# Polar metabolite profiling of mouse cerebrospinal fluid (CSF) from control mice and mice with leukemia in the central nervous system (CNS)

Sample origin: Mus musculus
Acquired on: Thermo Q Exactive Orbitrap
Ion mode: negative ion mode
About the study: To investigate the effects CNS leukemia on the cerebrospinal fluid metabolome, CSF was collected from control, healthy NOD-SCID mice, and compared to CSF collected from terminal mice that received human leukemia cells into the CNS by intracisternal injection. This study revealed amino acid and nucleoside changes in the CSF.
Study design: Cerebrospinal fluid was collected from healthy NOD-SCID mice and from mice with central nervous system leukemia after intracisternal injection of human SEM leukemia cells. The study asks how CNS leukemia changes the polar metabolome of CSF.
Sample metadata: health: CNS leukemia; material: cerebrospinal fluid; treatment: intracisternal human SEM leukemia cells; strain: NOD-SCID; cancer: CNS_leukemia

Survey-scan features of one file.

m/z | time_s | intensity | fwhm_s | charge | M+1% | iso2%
271.010 | 886 | 1.5e6 | 28 | - | - | -
291.036 | 886 | 4.6e5 | 14 | - | - | -
112.937 | 888 | 4.4e6 | 8 | - | - | -
272.883 | 888 | 8.2e5 | 105 | - | - | -
149.009 | 888 | 7.7e5 | 11 | - | - | -
194.906 | 890 | 2.6e6 | 117 | - | - | -
88.004 | 890 | 1.7e6 | 21 | - | - | -
254.982 | 891 | 5.0e5 | 13 | - | - | -
459.042 | 891 | 4.0e5 | 30 | 1 | 16 | -
228.999 | 899 | 7.5e5 | 15 | - | - | -
325.021 | 899 | 4.8e5 | 18 | - | - | -
101.024 | 901 | 1.2e6 | 60 | - | - | -
166.054 | 903 | 6.3e5 | 302 | - | - | -
313.020 | 907 | 6.8e5 | 11 | 1 | 11 | -
311.005 | 907 | 4.4e5 | 16 | - | - | -
123.999 | 911 | 2.0e6 | 50 | - | - | -
88.004 | 911 | 1.7e6 | 7 | - | - | -
335.026 | 911 | 1.1e6 | 15 | 1 | 13 | -
381.988 | 911 | 1.0e6 | 15 | 1 | 13 | 2
145.014 | 912 | 5.1e6 | 11 | - | - | -
257.982 | 914 | 5.7e5 | 4 | - | - | -
426.938 | 914 | 5.3e5 | 15 | 1 | 17 | 14
213.999 | 916 | 4.4e5 | 62 | - | - | -
88.004 | 917 | 1.5e6 | 7 | - | - | -
96.970 | 919 | 3.1e6 | 26 | - | - | -
137.036 | 919 | 5.1e5 | 34 | - | - | -
254.982 | 922 | 1.3e6 | 13 | - | - | -
88.004 | 927 | 1.5e6 | 8 | - | - | -
136.033 | 932 | 1.7e6 | 96 | - | - | -
378.989 | 935 | 1.2e6 | 18 | - | - | -
411.999 | 937 | 9.0e5 | 16 | 1 | 16 | 2
106.996 | 938 | 3.9e6 | 33 | - | - | -
364.991 | 938 | 3.0e6 | 3 | 1 | 15 | 11
96.970 | 938 | 3.0e6 | 91 | - | - | -
257.982 | 938 | 2.5e6 | 3 | - | - | -
362.994 | 938 | 2.2e6 | 3 | 1 | 12 | -
275.013 | 938 | 1.4e6 | 3 | 1 | 13 | -
426.938 | 938 | 1.1e6 | 3 | 1 | 17 | 17
259.985 | 938 | 8.9e5 | 4 | - | - | -
152.989 | 938 | 6.2e5 | 7 | - | - | -
276.988 | 938 | 6.0e5 | 4 | - | - | -
350.976 | 938 | 5.5e5 | 3 | 1 | 12 | -
333.019 | 938 | 4.5e5 | 16 | - | - | -
138.986 | 938 | 4.4e5 | 5 | - | - | -
117.019 | 940 | 2.4e6 | 44 | - | - | -
80.965 | 942 | 1.2e6 | 55 | - | - | -
381.971 | 942 | 7.9e5 | 23 | - | - | -
445.952 | 945 | 5.6e5 | 16 | - | - | -
88.988 | 946 | 2.1e6 | 15 | - | - | -
198.954 | 946 | 4.2e5 | 253 | - | - | -
444.948 | 948 | 3.0e6 | 21 | - | - | -
137.036 | 948 | 6.0e5 | 11 | - | - | -
245.954 | 950 | 7.0e5 | 22 | - | - | -
271.010 | 950 | 4.3e5 | 15 | 1 | 12 | -
141.002 | 951 | 4.3e6 | 18 | - | - | -
184.992 | 951 | 1.2e6 | 18 | 1 | 10 | -
75.009 | 958 | 2.2e6 | 10 | - | - | -
88.004 | 958 | 1.6e6 | 21 | - | - | -
127.004 | 958 | 1.2e6 | 13 | - | - | -
80.965 | 958 | 1.2e6 | 28 | - | - | -
231.992 | 958 | 5.4e5 | 18 | - | - | -
237.125 | 958 | 5.3e5 | 286 | - | - | -
88.988 | 959 | 1.9e6 | 11 | - | - | -
137.036 | 959 | 5.0e5 | 31 | - | - | -
106.996 | 961 | 3.6e6 | 21 | - | - | -
121.041 | 961 | 7.1e5 | 87 | - | - | -
214.984 | 966 | 7.9e5 | 15 | - | - | -
219.176 | 966 | 4.8e5 | 307 | - | - | -
88.988 | 974 | 2.0e6 | 58 | - | - | -
101.024 | 976 | 9.9e5 | 24 | - | - | -
89.025 | 977 | 3.3e6 | 8 | - | - | -
128.035 | 979 | 5.1e6 | 10 | - | - | -
75.009 | 979 | 1.9e6 | 8 | - | - | -
123.999 | 979 | 1.9e6 | 63 | - | - | -
241.036 | 979 | 6.0e5 | 54 | - | - | -
96.977 | 981 | 4.4e5 | 29 | - | - | -
88.004 | 982 | 1.6e6 | 8 | - | - | -
89.024 | 984 | 3.6e6 | 16 | - | - | -
75.009 | 984 | 2.0e6 | 7 | - | - | -
127.004 | 984 | 1.0e6 | 47 | - | - | -
101.024 | 984 | 9.9e5 | 8 | - | - | -
147.030 | 985 | 4.5e6 | 39 | - | - | -
145.014 | 985 | 3.5e6 | 10 | - | - | -
88.004 | 987 | 1.4e6 | 7 | - | - | -
137.036 | 994 | 5.6e5 | 11 | - | - | -
123.056 | 995 | 1.1e6 | 109 | - | - | -
231.975 | 995 | 9.5e5 | 16 | 1 | 8 | -
145.014 | 1000 | 3.3e6 | 11 | - | - | -
88.004 | 1000 | 1.4e6 | 8 | - | - | -
172.958 | 1003 | 1.3e6 | 185 | - | - | -
88.004 | 1007 | 1.3e6 | 5 | - | - | -
251.016 | 1007 | 4.6e5 | 21 | 1 | 7 | -
96.977 | 1008 | 4.4e5 | 39 | - | - | -
128.035 | 1010 | 4.4e6 | 26 | - | - | -
75.009 | 1010 | 1.8e6 | 10 | - | - | -
80.965 | 1010 | 1.1e6 | 8 | - | - | -
188.020 | 1010 | 4.1e5 | 26 | - | - | -
145.014 | 1011 | 3.5e6 | 10 | - | - | -
88.004 | 1011 | 1.5e6 | 18 | - | - | -
122.968 | 1011 | 8.4e5 | 5 | - | - | -
127.999 | 1011 | 4.9e5 | 15 | - | - | -
127.004 | 1013 | 9.1e5 | 22 | - | - | -
219.969 | 1021 | 8.5e5 | 27 | - | - | -
96.988 | 1023 | 3.6e6 | 8 | - | - | -
129.019 | 1023 | 3.3e6 | 10 | - | - | -
288.888 | 1023 | 8.2e5 | 25 | - | - | -
157.012 | 1023 | 7.6e5 | 27 | - | - | -
101.989 | 1023 | 5.2e5 | 10 | - | - | -
246.898 | 1024 | 2.3e6 | 24 | - | - | -
140.934 | 1024 | 7.5e5 | 22 | - | - | -
259.961 | 1024 | 4.1e5 | 12 | - | - | -
286.891 | 1026 | 2.8e6 | 24 | - | - | -
180.926 | 1026 | 2.8e6 | 32 | - | - | -
392.855 | 1026 | 1.5e6 | 33 | - | - | -
228.920 | 1026 | 1.4e6 | 44 | - | - | -
220.919 | 1026 | 1.1e6 | 21 | - | - | -
248.895 | 1026 | 8.4e5 | 17 | - | - | -
498.819 | 1026 | 7.0e5 | 22 | - | - | -
74.962 | 1026 | 6.0e5 | 25 | - | - | -
394.853 | 1026 | 5.6e5 | 29 | - | - | -
127.001 | 1026 | 4.4e5 | 16 | - | - | -
124.002 | 1028 | 2.8e6 | 24 | - | - | -
352.863 | 1028 | 2.2e6 | 23 | - | - | -
182.923 | 1028 | 9.4e5 | 22 | - | - | -
228.941 | 1028 | 7.1e5 | 10 | - | - | -
100.987 | 1028 | 6.9e5 | 11 | - | - | -
188.956 | 1028 | 6.3e5 | 21 | - | - | -
222.916 | 1028 | 4.0e5 | 13 | - | - | -
269.928 | 1029 | 1.7e6 | 40 | - | - | -
82.975 | 1029 | 6.7e5 | 11 | - | - | -
314.900 | 1031 | 5.2e6 | 30 | 1 | 5 | -
802.746 | 1031 | 2.1e6 | 27 | - | - | -
458.827 | 1031 | 1.1e6 | 26 | - | - | -
134.973 | 1031 | 9.4e5 | 49 | - | - | -
909.714 | 1031 | 6.9e5 | 17 | - | - | -
183.984 | 1031 | 6.1e5 | 27 | - | - | -
454.352 | 1031 | 5.6e5 | 21 | - | - | -
661.774 | 1031 | 5.6e5 | 5 | - | - | -
102.990 | 1031 | 5.5e5 | 44 | - | - | -
188.931 | 1031 | 5.0e5 | 8 | - | - | -
313.918 | 1031 | 4.3e5 | 14 | - | - | -
272.922 | 1032 | 4.5e6 | 42 | - | - | -
401.370 | 1032 | 4.1e6 | 32 | - | - | -
348.388 | 1032 | 4.0e6 | 32 | - | - | -
507.836 | 1032 | 2.5e6 | 32 | - | - | -
613.301 | 1032 | 1.8e6 | 24 | 1 | 13 | -
983.677 | 1032 | 1.7e6 | 24 | - | - | -
696.779 | 1032 | 1.0e6 | 13 | - | - | -
878.215 | 1032 | 1.0e6 | 19 | 2 | 65 | -
230.948 | 1032 | 9.5e5 | 15 | - | - | -
190.944 | 1032 | 9.3e5 | 44 | - | - | -
548.829 | 1032 | 9.2e5 | 34 | - | - | -
754.087 | 1032 | 8.9e5 | 11 | - | - | -
739.762 | 1032 | 8.8e5 | 25 | - | - | -
686.781 | 1032 | 7.9e5 | 27 | - | - | -
168.962 | 1032 | 7.5e5 | 33 | - | - | -
387.879 | 1032 | 7.0e5 | 6 | - | - | -
860.386 | 1032 | 5.4e5 | 13 | - | - | -
855.730 | 1032 | 5.1e5 | 19 | - | - | -
527.330 | 1032 | 4.5e5 | 25 | - | - | -
564.792 | 1032 | 4.3e5 | 16 | - | - | -
237.932 | 1032 | 4.3e5 | 4 | - | - | -
633.297 | 1033 | 1.4e6 | 24 | - | - | -
844.727 | 1034 | 5.0e6 | 25 | - | - | -
877.713 | 1034 | 3.8e6 | 25 | - | - | -
758.759 | 1034 | 3.8e6 | 29 | - | - | -
441.865 | 1034 | 3.2e6 | 35 | - | - | -
950.692 | 1034 | 2.2e6 | 22 | - | - | -
686.281 | 1034 | 1.8e6 | 24 | - | - | -
970.687 | 1034 | 1.7e6 | 29 | - | - | -
792.245 | 1034 | 1.3e6 | 27 | - | - | -
845.229 | 1034 | 1.0e6 | 25 | - | - | -
82.975 | 1034 | 6.6e5 | 11 | - | - | -
655.292 | 1034 | 4.2e5 | 25 | - | - | -
315.402 | 1034 | 4.1e5 | 16 | - | - | -
453.851 | 1035 | 4.0e6 | 30 | - | - | -
484.851 | 1035 | 3.9e6 | 35 | - | - | -
296.920 | 1035 | 2.9e6 | 40 | - | - | -
362.892 | 1035 | 2.8e6 | 37 | - | - | -
348.888 | 1035 | 2.4e6 | 29 | - | - | -
402.885 | 1035 | 2.0e6 | 35 | - | - | -
228.923 | 1035 | 1.5e6 | 32 | - | - | -
162.953 | 1035 | 1.5e6 | 29 | - | - | -
468.856 | 1035 | 1.4e6 | 37 | - | - | -
270.929 | 1035 | 1.2e6 | 36 | - | - | -
772.751 | 1035 | 1.2e6 | 24 | - | - | -
860.051 | 1035 | 1.0e6 | 27 | - | - | -
378.887 | 1035 | 9.8e5 | 35 | - | - | -
895.373 | 1035 | 9.2e5 | 22 | - | - | -
931.195 | 1035 | 9.1e5 | 17 | - | - | -
91.639 | 1035 | 8.9e5 | 29 | - | - | -
84.991 | 1035 | 8.4e5 | 41 | - | - | -
792.746 | 1035 | 8.2e5 | 13 | - | - | -
767.419 | 1035 | 8.0e5 | 22 | - | - | -
100.987 | 1035 | 7.6e5 | 27 | - | - | -
162.951 | 1035 | 5.3e5 | 27 | - | - | -
508.850 | 1035 | 5.2e5 | 30 | - | - | -
917.704 | 1035 | 4.8e5 | 16 | - | - | -
402.372 | 1035 | 4.2e5 | 8 | - | - | -
103.411 | 1035 | 4.1e5 | 21 | - | - | -
